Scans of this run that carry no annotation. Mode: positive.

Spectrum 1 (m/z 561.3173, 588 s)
strong:
559.380
weak:
559.520; 559.240; 558.989; 538.341; 534.271; 521.263; 516.513; 515.281; 479.332; 460.426; 392.201; 360.099; 303.147; 291.094; 282.282; 203.049; 163.170; 161.135; 124.086; 117.093; 87.043

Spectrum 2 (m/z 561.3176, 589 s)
strong:
561.321; 559.381
weak:
559.516; 559.319; 521.004; 517.839; 517.326; 515.319; 514.217; 479.326; 458.277; 457.268; 401.223; 386.948; 342.792; 327.327; 299.304; 291.219; 282.280; 251.188; 227.198; 226.119

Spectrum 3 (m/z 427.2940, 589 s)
strong:
425.199; 406.370; 403.954; 384.003; 381.269; 351.167; 342.188; 339.122; 291.213; 283.194; 233.152; 208.914; 190.898; 188.142; 164.150; 140.969; 90.977

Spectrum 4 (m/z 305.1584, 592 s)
strong:
305.157
weak:
303.152; 241.050; 232.954; 114.065; 107.087

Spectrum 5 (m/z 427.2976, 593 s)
strong:
427.303
weak:
425.388; 425.318; 424.348; 362.958; 288.965; 278.115; 190.904; 162.995; 123.115; 107.087; 90.978

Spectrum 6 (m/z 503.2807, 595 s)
strong:
503.283; 457.281
weak:
501.496; 501.368; 501.293; 501.085; 465.190; 459.309; 458.271; 439.122; 399.219; 377.203; 339.209; 313.190; 286.992; 250.164; 89.059

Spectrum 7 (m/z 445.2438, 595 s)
strong:
445.242; 443.299; 399.235
weak:
443.261; 400.993; 400.238; 381.268; 341.193; 216.067; 210.054; 181.122; 126.059; 97.104; 89.061

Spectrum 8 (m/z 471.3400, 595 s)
strong:
469.350; 468.405; 452.461; 450.191; 435.299; 423.337; 367.133; 303.149; 265.177

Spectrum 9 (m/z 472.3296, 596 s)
strong:
472.325
weak:
469.429; 456.427; 435.337; 427.271; 410.241; 387.194; 377.124; 369.209; 342.264; 283.259; 233.114; 231.053; 214.120; 169.099; 160.985; 98.983

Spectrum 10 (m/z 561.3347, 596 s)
strong:
559.523; 559.383; 519.264
weak:
542.384; 536.955; 516.334; 515.321; 479.330; 476.325; 443.755; 399.236; 363.168; 348.876; 325.864; 310.309; 283.280; 282.285; 265.282; 264.267; 165.127; 140.043; 90.974

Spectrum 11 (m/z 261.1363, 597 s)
strong:
200.189; 191.120; 126.977; 90.976

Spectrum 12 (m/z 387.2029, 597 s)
strong:
387.202; 385.258
weak:
385.299; 385.217; 369.205; 344.215; 341.196; 283.149; 254.008; 157.978

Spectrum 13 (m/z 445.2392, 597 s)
strong:
445.244
weak:
443.329; 443.256; 443.015; 427.193; 401.241; 400.229; 399.241; 399.156; 389.310; 383.151; 257.211; 255.870; 249.130; 219.912; 217.195; 177.150; 115.077; 107.971

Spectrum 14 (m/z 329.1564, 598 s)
strong:
329.157
weak:
283.145; 283.062; 272.107; 228.976; 218.981

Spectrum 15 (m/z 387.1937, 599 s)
strong:
387.199
weak:
385.262; 384.740; 380.080; 344.969; 342.220; 341.196; 341.155; 325.100; 317.208; 269.166; 250.947; 238.996; 233.188; 216.911; 189.042; 172.118; 111.045

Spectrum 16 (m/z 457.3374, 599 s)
strong:
457.342
weak:
455.334; 455.293; 441.243; 419.090; 359.291; 290.159; 287.995; 229.042; 189.127; 153.124

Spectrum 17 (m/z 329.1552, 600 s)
strong:
329.156
weak:
327.252; 327.006; 310.315; 306.153; 283.153; 273.241; 165.057; 162.910; 158.963; 106.092; 90.978

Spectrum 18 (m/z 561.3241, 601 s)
strong:
561.326; 559.377
weak:
559.811; 559.522; 559.481; 558.221; 557.409; 547.534; 528.541; 528.514; 525.382; 519.263; 515.286; 445.253; 439.913; 427.266; 394.113; 369.805; 311.320; 264.282; 175.133; 125.083

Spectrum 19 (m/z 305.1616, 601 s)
strong:
303.145; 257.102; 145.048
weak:
303.314; 303.103; 270.203; 190.020; 175.954

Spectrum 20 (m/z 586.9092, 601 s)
strong:
586.909; 584.405; 583.867; 583.379; 565.369; 529.422; 519.048; 519.013; 380.230; 341.178; 327.263; 319.213; 311.288; 238.212; 226.946; 200.077; 133.091; 115.078; 101.060; 97.099; 81.031; 79.056

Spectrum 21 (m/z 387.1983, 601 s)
strong:
387.200; 385.262
weak:
385.289; 385.225; 362.784; 341.200; 321.170; 319.112; 299.012; 295.190; 225.114; 193.131; 137.053; 90.973; 81.070

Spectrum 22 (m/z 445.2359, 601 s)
strong:
445.242; 443.331; 399.234
weak:
443.236; 442.397; 427.209; 404.963; 342.190; 341.199; 304.995; 227.033; 132.982

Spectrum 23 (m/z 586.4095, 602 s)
strong:
586.406
weak:
584.495; 584.418; 583.470; 583.389; 583.289; 582.867; 527.385; 502.970; 498.270; 479.331; 430.294; 403.296; 337.240; 331.026; 311.291; 308.311; 283.261; 282.290; 258.093; 255.248; 203.133

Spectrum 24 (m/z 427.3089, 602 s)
strong:
425.353; 425.310; 291.960; 156.944; 150.097; 90.977

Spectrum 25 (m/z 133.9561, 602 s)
strong:
123.965
weak:
121.967

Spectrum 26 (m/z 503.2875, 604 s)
strong:
503.283
weak:
501.430; 501.386; 501.324; 501.277; 500.522; 500.358; 485.353; 480.234; 457.272; 447.263; 433.788; 430.771; 428.310; 412.246; 400.232; 371.145; 353.228; 269.809; 192.022; 126.091; 121.029

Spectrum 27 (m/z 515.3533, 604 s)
strong:
515.353
weak:
513.508; 513.385; 513.355; 513.252; 512.494; 512.348; 495.392; 487.323; 479.327; 470.316; 469.950; 469.351; 469.311; 457.335; 449.219; 409.770; 386.981; 354.238; 327.206; 311.184; 161.132

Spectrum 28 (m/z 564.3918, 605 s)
strong:
562.326; 561.328; 515.318; 310.318
weak:
562.409; 562.273; 561.246; 560.863; 560.516; 516.332; 479.326; 469.320; 458.267; 457.295; 447.889; 327.323; 311.282; 284.293; 282.281; 281.292; 223.151; 171.141

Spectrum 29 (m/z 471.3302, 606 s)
strong:
471.330
weak:
469.275; 468.423; 468.242; 450.902; 433.015; 425.278; 411.236; 384.005; 353.055; 332.991; 266.982; 251.050; 142.937; 99.116

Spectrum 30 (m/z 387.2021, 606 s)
strong:
387.198; 385.255
weak:
385.290; 371.231; 369.122; 354.103; 341.191; 318.988; 318.210; 218.925; 217.078; 216.920; 177.113

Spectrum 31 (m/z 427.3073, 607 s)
strong:
427.304
weak:
425.488; 408.447; 383.232; 381.220; 367.315; 360.867; 327.235; 313.175; 273.104; 265.142; 243.093; 201.124; 164.113; 90.977

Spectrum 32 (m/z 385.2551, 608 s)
strong:
385.259; 383.276
weak:
341.194; 301.115; 283.155; 199.110; 93.069; 87.042

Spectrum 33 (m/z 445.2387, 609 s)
strong:
445.240; 443.339
weak:
443.289; 442.948; 404.973; 399.234; 392.993; 368.445; 321.240; 297.155; 252.937; 223.170; 190.999; 107.966

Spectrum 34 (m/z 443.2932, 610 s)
strong:
443.292; 441.355; 399.237; 90.975
weak:
441.287; 440.251; 414.296; 408.852; 400.997; 400.249; 387.213; 377.217; 341.189; 329.031; 205.991; 204.128; 194.003; 185.126; 181.994; 148.965

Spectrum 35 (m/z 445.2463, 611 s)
strong:
445.243
weak:
443.332; 443.286; 427.356; 404.977; 403.191; 400.248; 354.228; 341.197; 304.983; 277.142; 205.100; 195.085; 144.984; 133.083

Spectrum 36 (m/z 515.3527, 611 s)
strong:
515.355
weak:
513.352; 513.335; 512.507; 512.404; 469.321; 457.348; 454.931; 398.985; 329.057; 300.113; 289.089; 234.748; 232.949; 216.089; 200.950; 198.186; 162.999; 125.106; 123.113; 118.089; 98.986

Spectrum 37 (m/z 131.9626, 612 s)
strong:
131.962; 121.966
weak:
122.971; 90.930; 86.096

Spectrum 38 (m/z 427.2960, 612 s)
strong:
424.919; 424.241; 286.995; 259.127; 253.238; 222.060; 197.975; 90.975

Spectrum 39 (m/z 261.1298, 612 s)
strong:
261.128
weak:
259.155; 150.068

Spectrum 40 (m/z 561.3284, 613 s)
strong:
561.323; 559.516; 559.380
weak:
558.442; 545.483; 521.254; 519.256; 518.967; 516.338; 515.324; 484.430; 459.286; 458.293; 401.206; 357.186; 322.974; 310.313; 291.213; 282.275; 265.218; 245.116; 181.944

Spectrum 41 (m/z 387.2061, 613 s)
strong:
385.250; 341.192; 148.985
weak:
385.354; 384.915; 344.195; 283.148; 239.127; 218.919; 180.871; 153.013; 98.985

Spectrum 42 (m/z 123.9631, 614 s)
strong:
123.964
weak:
121.965

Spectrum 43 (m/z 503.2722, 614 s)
strong:
501.380; 500.398; 460.352; 457.277; 401.213; 386.974; 383.396; 169.204
weak:
418.994; 403.242; 400.245; 368.986; 344.924; 343.258; 341.249; 338.107

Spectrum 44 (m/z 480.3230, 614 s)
strong:
480.329; 98.984
weak:
477.300; 475.131; 465.383; 436.368; 435.361; 415.247; 381.670; 337.239; 316.925; 311.129; 304.953; 242.266; 163.024; 142.945; 124.938; 85.028

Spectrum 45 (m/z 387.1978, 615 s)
strong:
387.197; 385.253
weak:
359.193; 341.192; 291.240; 283.147; 253.142; 117.091

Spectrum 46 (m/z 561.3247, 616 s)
strong:
561.324; 559.520; 559.383
weak:
559.294; 525.853; 521.474; 515.326; 514.897; 507.926; 479.341; 469.315; 454.792; 445.179; 401.209; 380.005; 368.039; 282.277; 253.140; 226.952; 223.987; 97.104; 85.101

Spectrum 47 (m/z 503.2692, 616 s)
strong:
501.463; 501.417; 501.368; 501.337; 500.368; 399.242; 369.222; 357.257; 357.185; 284.834; 239.170; 199.850; 138.981
weak:
490.158; 419.960; 418.984; 399.438

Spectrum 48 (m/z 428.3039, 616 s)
strong:
428.307; 190.900; 90.981
weak:
426.334; 412.958; 388.983; 388.140; 383.223; 381.305; 346.008; 304.982; 268.038; 207.173; 181.075; 165.058; 158.967

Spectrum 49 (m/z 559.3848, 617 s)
strong:
559.378
weak:
557.383; 557.341; 556.425; 556.367; 519.263; 517.341; 515.338; 457.275; 412.283; 353.104; 342.776; 330.841; 319.057; 299.142; 268.964; 246.833; 243.302; 222.980; 185.974; 142.038; 87.044

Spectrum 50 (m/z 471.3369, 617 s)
strong:
469.357; 469.315; 468.420; 468.342; 468.315; 467.565; 465.995; 451.315; 437.273; 427.192; 412.330; 400.987; 339.184; 204.990; 176.153; 155.008; 147.118; 135.115; 95.086; 81.070; 80.953; 78.975

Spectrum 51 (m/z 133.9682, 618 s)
strong:
123.963
weak:
124.967; 121.966; 115.154

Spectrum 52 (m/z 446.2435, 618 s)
strong:
446.245; 443.331
weak:
444.307; 444.257; 443.248; 402.239; 400.233; 399.241; 359.039; 357.140; 342.204; 329.193; 321.169; 317.328; 303.142; 289.291; 255.160; 216.926; 193.116; 98.982

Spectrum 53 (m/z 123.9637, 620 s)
strong:
123.964
weak:
105.944

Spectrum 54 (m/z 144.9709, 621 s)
strong:
131.962; 121.966
weak:
133.961; 123.965; 122.968; 103.955

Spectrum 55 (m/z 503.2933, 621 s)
strong:
501.378; 501.321; 461.056; 458.225; 457.277; 443.292; 438.202; 437.189; 383.280; 319.139; 174.999
weak:
501.281; 500.406; 436.953; 399.234; 340.004; 135.117

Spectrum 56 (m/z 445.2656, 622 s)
strong:
443.330; 443.297; 399.234; 353.235; 341.198
weak:
403.971; 297.207; 295.168; 278.929; 207.174; 150.065; 143.008; 128.843; 119.003; 106.953

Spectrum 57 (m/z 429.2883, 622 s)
strong:
429.283; 427.301
weak:
383.225; 372.236; 360.977; 327.177; 291.817; 255.044; 239.276; 226.947; 167.063; 111.040

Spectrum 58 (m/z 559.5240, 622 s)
strong:
559.520
weak:
557.444; 557.403; 557.374; 556.521; 556.429; 556.388; 547.444; 515.321; 515.282; 515.253; 511.337; 457.356; 415.212; 390.915; 373.226; 358.062; 356.303; 299.147; 288.166; 124.088; 87.043

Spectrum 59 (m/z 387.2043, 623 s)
strong:
385.294; 385.257; 341.195
weak:
385.100; 382.294; 346.993; 343.214; 332.234; 321.154; 284.153; 172.979

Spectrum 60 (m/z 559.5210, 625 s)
strong:
559.518
weak:
557.894; 557.388; 520.269; 517.401; 516.324; 515.323; 501.105; 499.820; 488.948; 475.049; 401.216; 392.246; 313.222; 304.973; 207.186; 203.135; 158.967; 131.062; 98.982; 87.044; 81.030

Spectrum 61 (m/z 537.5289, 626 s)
strong:
299.306; 282.279; 281.297
weak:
535.331; 479.322; 477.256; 468.943; 426.788; 328.292; 318.792; 308.297; 299.063; 283.286; 281.224; 254.254; 216.925; 205.051; 204.861; 161.020; 121.106; 90.960; 87.042

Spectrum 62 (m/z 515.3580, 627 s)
strong:
515.353
weak:
513.728; 513.389; 513.347; 512.505; 479.336; 474.294; 471.287; 469.304; 469.249; 449.201; 421.823; 367.349; 355.222; 304.985; 290.800; 256.243; 226.941; 165.091; 140.065; 133.087; 111.066

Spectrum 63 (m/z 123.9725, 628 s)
strong:
121.968; 105.953; 84.059

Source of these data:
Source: Homo sapiens
Acquired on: maXis
Study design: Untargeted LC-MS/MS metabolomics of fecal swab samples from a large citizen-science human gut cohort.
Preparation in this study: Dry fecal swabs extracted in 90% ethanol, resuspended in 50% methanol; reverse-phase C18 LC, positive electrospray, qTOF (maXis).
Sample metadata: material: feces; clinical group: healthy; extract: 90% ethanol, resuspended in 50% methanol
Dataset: AmericanGut3K dataset
MassIVE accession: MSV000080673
